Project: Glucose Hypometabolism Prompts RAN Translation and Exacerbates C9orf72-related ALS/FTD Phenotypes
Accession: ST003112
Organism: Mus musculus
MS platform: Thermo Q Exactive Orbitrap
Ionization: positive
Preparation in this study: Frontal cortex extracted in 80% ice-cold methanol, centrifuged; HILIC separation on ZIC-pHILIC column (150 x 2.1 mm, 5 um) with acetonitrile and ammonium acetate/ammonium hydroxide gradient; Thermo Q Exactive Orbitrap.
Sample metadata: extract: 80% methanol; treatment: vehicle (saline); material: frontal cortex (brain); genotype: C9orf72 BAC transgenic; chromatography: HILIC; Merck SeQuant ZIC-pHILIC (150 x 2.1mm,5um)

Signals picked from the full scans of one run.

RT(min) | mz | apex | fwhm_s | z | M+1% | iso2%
0.19 | 83.060 | 3.2e6 | 11 | - | - | -
0.28 | 81.045 | 1.5e6 | 7 | - | - | -
0.40 | 83.060 | 3.4e6 | 10 | - | - | -
0.74 | 83.060 | 3.6e6 | 16 | - | - | -
0.76 | 81.045 | 1.8e6 | 8 | - | - | -
0.85 | 83.060 | 3.1e6 | 7 | - | - | -
0.92 | 81.044 | 1.6e6 | 10 | - | - | -
1.03 | 81.045 | 1.5e6 | 8 | - | - | -
1.26 | 136.061 | 4.1e5 | 41 | - | - | -
1.74 | 81.045 | 1.4e6 | 7 | - | - | -
1.79 | 114.091 | 1.2e6 | 24 | - | - | -
1.81 | 163.132 | 2.9e6 | 25 | - | - | -
1.85 | 83.060 | 5.4e6 | 53 | - | - | -
1.90 | 540.093 | 1.6e6 | 14 | - | - | -
1.90 | 713.778 | 7.5e5 | 10 | 3 | 98 | -
1.90 | 532.333 | 5.8e5 | 15 | - | - | -
1.90 | 995.610 | 5.2e5 | 17 | 2 | 112 | -
1.92 | 863.533 | 6.6e6 | 16 | 2 | 91 | -
1.92 | 655.077 | 6.3e6 | 13 | 3 | 99 | -
1.92 | 393.284 | 3.2e6 | 19 | 1 | 23 | -
1.92 | 518.080 | 2.7e6 | 11 | - | - | -
1.92 | 518.331 | 2.4e6 | 10 | - | - | -
1.92 | 551.100 | 8.1e5 | 9 | - | - | -
1.92 | 568.696 | 7.2e5 | 11 | - | - | -
1.92 | 473.632 | 6.7e5 | 9 | - | - | -
1.92 | 517.324 | 5.2e5 | 10 | - | - | -
1.92 | 71.154 | 4.3e5 | 11 | - | - | -
1.94 | 552.349 | 4.4e7 | 15 | 3 | 86 | -
1.94 | 625.726 | 1.4e7 | 14 | 3 | 95 | -
1.94 | 640.401 | 1.0e7 | 13 | 3 | 100 | -
1.94 | 841.520 | 9.1e6 | 15 | 2 | 76 | -
1.94 | 669.752 | 3.5e6 | 14 | 3 | 100 | -
1.94 | 507.074 | 2.6e6 | 10 | - | - | -
1.94 | 517.829 | 2.0e6 | 15 | - | - | -
1.94 | 529.087 | 2.0e6 | 10 | - | - | -
1.94 | 684.427 | 1.8e6 | 14 | 3 | 112 | -
1.94 | 951.585 | 1.7e6 | 11 | 2 | 75 | -
1.94 | 699.103 | 1.4e6 | 10 | 3 | 63 | -
1.94 | 973.598 | 8.9e5 | 13 | 2 | 99 | -
1.94 | 562.106 | 6.9e5 | 11 | 2 | 45 | -
1.94 | 487.970 | 5.9e5 | 9 | 3 | 82 | -
1.96 | 522.999 | 5.7e7 | 13 | 3 | 72 | -
1.96 | 537.674 | 5.1e7 | 14 | 3 | 81 | -
1.96 | 493.648 | 4.5e7 | 15 | 3 | 77 | -
1.96 | 567.025 | 3.9e7 | 14 | 3 | 80 | -
1.96 | 581.700 | 3.3e7 | 14 | 3 | 87 | -
1.96 | 596.375 | 2.5e7 | 14 | 3 | 98 | -
1.96 | 611.051 | 1.8e7 | 14 | 3 | 94 | -
1.96 | 775.481 | 1.7e7 | 19 | 2 | 81 | -
1.96 | 797.494 | 1.4e7 | 16 | 2 | 77 | -
1.96 | 819.507 | 1.1e7 | 18 | 2 | 83 | -
1.96 | 885.546 | 4.2e6 | 18 | 2 | 87 | -
1.96 | 907.559 | 3.4e6 | 14 | 2 | 93 | -
1.96 | 506.823 | 2.9e6 | 10 | 2 | 50 | -
1.96 | 495.816 | 2.9e6 | 9 | 2 | 33 | -
1.96 | 929.572 | 2.4e6 | 14 | 2 | 88 | -
1.96 | 528.835 | 2.4e6 | 8 | 2 | 52 | -
1.96 | 484.809 | 1.5e6 | 8 | - | - | -
1.96 | 539.842 | 1.5e6 | 14 | 2 | 65 | -
1.96 | 485.060 | 1.3e6 | 6 | - | - | -
1.96 | 81.271 | 8.8e5 | 18 | - | - | -
1.96 | 531.999 | 8.3e5 | 11 | - | - | -
1.96 | 76.435 | 6.9e5 | 19 | - | - | -
1.96 | 86.163 | 6.5e5 | 19 | - | - | -
1.96 | 81.327 | 6.2e5 | 20 | - | - | -
1.96 | 561.855 | 5.7e5 | 11 | 2 | 86 | -
1.96 | 86.219 | 4.9e5 | 16 | - | - | -
1.96 | 73.933 | 4.5e5 | 20 | - | - | -
1.96 | 88.665 | 4.3e5 | 18 | - | - | -
1.98 | 508.324 | 5.0e7 | 16 | 3 | 78 | -
1.98 | 478.973 | 4.2e7 | 15 | 3 | 70 | -
1.98 | 464.297 | 3.1e7 | 15 | 3 | 66 | -
1.98 | 665.416 | 2.7e7 | 19 | 2 | 65 | -
1.98 | 643.403 | 2.7e7 | 20 | 2 | 69 | -
1.98 | 687.429 | 2.5e7 | 20 | 2 | 69 | -
1.98 | 709.442 | 2.4e7 | 18 | 2 | 70 | -
1.98 | 731.455 | 2.3e7 | 19 | 2 | 70 | -
1.98 | 621.390 | 2.3e7 | 20 | 2 | 65 | -
1.98 | 753.468 | 1.9e7 | 19 | 2 | 77 | -
1.98 | 449.622 | 1.7e7 | 14 | 3 | 62 | -
1.98 | 434.947 | 3.6e6 | 5 | 3 | 62 | -
1.98 | 496.067 | 2.5e6 | 10 | - | - | -
1.98 | 600.881 | 1.2e6 | 19 | - | - | -
1.98 | 73.934 | 1.1e6 | 20 | - | - | -
1.98 | 76.380 | 9.8e5 | 19 | - | - | -
1.98 | 78.826 | 9.7e5 | 19 | - | - | -
1.98 | 550.848 | 8.9e5 | 9 | 2 | 104 | -
1.98 | 71.544 | 7.8e5 | 18 | - | - | -
1.98 | 502.647 | 7.7e5 | 6 | 3 | 79 | -
1.98 | 83.717 | 7.3e5 | 20 | - | - | -
1.98 | 73.990 | 7.3e5 | 20 | - | - | -
1.98 | 78.881 | 6.9e5 | 18 | - | - | -
1.98 | 496.568 | 6.5e5 | 11 | - | - | -
1.98 | 443.947 | 6.4e5 | 8 | 3 | 88 | -
1.98 | 518.582 | 6.2e5 | 15 | - | - | -
1.98 | 507.575 | 5.7e5 | 15 | - | - | -
1.98 | 88.609 | 5.3e5 | 16 | - | - | -
1.98 | 517.992 | 5.1e5 | 11 | - | - | -
1.98 | 83.773 | 5.0e5 | 21 | - | - | -
1.98 | 71.487 | 4.6e5 | 19 | - | - | -
1.98 | 529.588 | 4.4e5 | 18 | - | - | -
2.00 | 71.488 | 1.2e6 | 19 | - | - | -
2.00 | 473.297 | 1.0e6 | 14 | - | - | -
2.00 | 685.430 | 7.3e5 | 10 | - | - | -
2.00 | 458.622 | 7.0e5 | 14 | 3 | 83 | -
2.00 | 551.601 | 5.1e5 | 13 | - | - | -
2.00 | 573.112 | 4.2e5 | 11 | - | - | -
2.02 | 599.377 | 1.8e7 | 20 | 2 | 62 | -
2.02 | 577.364 | 1.3e7 | 19 | 2 | 56 | -
2.02 | 95.060 | 6.5e5 | 21 | - | - | -
2.02 | 480.644 | 4.5e5 | 13 | - | - | -
2.04 | 555.351 | 1.0e7 | 20 | 2 | 48 | -
2.04 | 689.434 | 6.5e5 | 16 | - | - | -
2.04 | 376.258 | 5.0e5 | 17 | - | - | -
2.07 | 533.338 | 5.9e6 | 20 | 2 | 54 | -
2.07 | 489.312 | 2.7e6 | 19 | 1 | 15 | -
2.07 | 583.372 | 6.0e5 | 6 | - | - | -
2.07 | 423.273 | 5.6e5 | 20 | - | - | -
2.11 | 81.044 | 2.2e6 | 80 | - | - | -
2.11 | 467.299 | 1.6e6 | 20 | 2 | 49 | -
2.11 | 401.260 | 5.2e5 | 19 | 2 | 38 | -
2.13 | 511.325 | 4.0e6 | 21 | 2 | 47 | -
2.13 | 445.286 | 1.1e6 | 18 | 2 | 37 | -
2.15 | 489.814 | 1.2e6 | 18 | - | - | -
2.17 | 288.288 | 2.4e6 | 22 | 1 | 18 | -
2.19 | 251.184 | 1.7e6 | 10 | 1 | 15 | -
2.21 | 83.060 | 6.6e6 | 33 | - | - | -
2.21 | 564.357 | 5.4e5 | 11 | 1 | 27 | -
2.21 | 608.382 | 4.1e5 | 15 | 1 | 46 | -
2.25 | 520.331 | 6.8e5 | 14 | 1 | 31 | -
2.28 | 476.305 | 1.1e6 | 11 | 1 | 19 | -
2.32 | 432.278 | 1.5e6 | 10 | 1 | 21 | -
2.32 | 114.091 | 1.2e6 | 11 | 1 | 7 | -
2.34 | 193.143 | 5.5e5 | 8 | - | - | -
2.36 | 388.252 | 2.5e6 | 10 | 1 | 20 | 3
2.40 | 344.226 | 3.4e6 | 10 | 1 | 14 | 3
2.47 | 300.200 | 2.7e6 | 9 | 1 | 12 | 2
2.47 | 283.174 | 6.9e5 | 9 | 1 | 13 | -
2.55 | 83.060 | 5.5e6 | 8 | - | - | -
2.58 | 239.148 | 2.1e6 | 8 | 1 | 12 | 2
2.58 | 256.174 | 2.0e6 | 8 | 1 | 10 | -
2.60 | 163.132 | 2.7e6 | 7 | - | - | -
2.60 | 192.159 | 1.0e6 | 12 | 1 | 11 | 3
2.66 | 83.060 | 5.8e6 | 32 | - | - | -
2.71 | 195.122 | 5.6e6 | 9 | 1 | 8 | 1
2.71 | 212.148 | 1.4e6 | 9 | 1 | 9 | -
2.71 | 217.104 | 5.0e5 | 9 | 1 | 8 | -
2.73 | 124.075 | 5.7e5 | 10 | 1 | 9 | -
2.77 | 95.060 | 7.2e5 | 52 | - | - | -
2.79 | 163.132 | 2.7e6 | 12 | - | - | -
2.79 | 138.091 | 9.5e5 | 11 | 1 | 7 | -
2.82 | 198.052 | 2.5e6 | 8 | 1 | 5 | -
2.82 | 222.052 | 1.2e6 | 8 | 1 | 7 | -
2.82 | 239.078 | 1.2e6 | 8 | 1 | 9 | -
2.82 | 181.025 | 1.0e6 | 8 | 1 | 5 | -
2.93 | 151.096 | 3.7e6 | 5 | 1 | 7 | -
2.93 | 163.132 | 2.7e6 | 8 | - | - | -
2.93 | 173.078 | 7.1e5 | 5 | - | - | -
2.93 | 264.231 | 6.5e5 | 20 | 1 | 18 | -
2.97 | 247.165 | 1.8e6 | 13 | 1 | 13 | -
2.97 | 124.086 | 7.7e5 | 15 | 1 | 7 | -
3.08 | 163.132 | 3.1e6 | 19 | - | - | -
3.33 | 114.091 | 1.3e6 | 161 | - | - | -
3.42 | 123.055 | 7.0e7 | 19 | 1 | 7 | -
3.42 | 163.132 | 3.0e6 | 14 | - | - | -
3.42 | 114.066 | 1.6e6 | 145 | - | - | -
3.42 | 158.153 | 8.4e5 | 139 | - | - | -
3.42 | 124.052 | 5.1e5 | 19 | 1 | 6 | -
3.44 | 164.081 | 1.0e6 | 16 | 1 | 7 | -
3.50 | 105.042 | 6.1e5 | 121 | - | - | -
3.52 | 83.060 | 4.4e6 | 21 | - | - | -
3.52 | 296.098 | 4.2e5 | 29 | 1 | 13 | -
3.56 | 163.132 | 2.8e6 | 10 | - | - | -
3.59 | 153.065 | 1.3e6 | 16 | 1 | 7 | -
3.67 | 96.044 | 5.4e5 | 15 | 1 | 6 | -
3.81 | 163.132 | 2.7e6 | 12 | - | - | -
3.90 | 171.148 | 7.2e5 | 14 | - | - | -
3.90 | 222.184 | 4.9e5 | 36 | 1 | 16 | -
3.92 | 250.092 | 5.1e5 | 19 | 1 | 9 | -
3.94 | 163.132 | 2.7e6 | 12 | - | - | -
4.06 | 83.060 | 3.8e6 | 12 | - | - | -
4.12 | 144.982 | 8.3e5 | 59 | - | - | -
4.15 | 83.060 | 3.8e6 | 7 | - | - | -
4.17 | 208.169 | 6.6e5 | 27 | 1 | 14 | -
4.24 | 144.982 | 8.1e5 | 51 | 1 | 5 | -
4.26 | 171.148 | 7.5e5 | 120 | - | - | -
4.30 | 81.045 | 1.5e6 | 7 | - | - | -
4.37 | 246.169 | 1.0e6 | 32 | 1 | 12 | -
4.48 | 168.065 | 2.0e6 | 12 | 1 | 9 | -
4.51 | 150.054 | 5.8e5 | 15 | 1 | 9 | -
4.60 | 130.159 | 5.5e6 | 45 | 1 | 0 | -
4.60 | 83.060 | 3.6e6 | 9 | - | - | -
4.60 | 131.162 | 4.7e5 | 46 | - | - | -
4.69 | 114.066 | 1.3e6 | 25 | - | - | -
4.69 | 118.122 | 4.5e5 | 18 | 1 | 7 | -
4.82 | 81.045 | 1.5e6 | 9 | - | - | -
4.84 | 257.098 | 1.2e6 | 15 | 1 | 10 | -
4.84 | 252.143 | 1.1e6 | 15 | 1 | 11 | 1
4.84 | 235.117 | 8.8e5 | 15 | 1 | 11 | -
4.84 | 217.106 | 7.1e5 | 15 | 1 | 12 | -
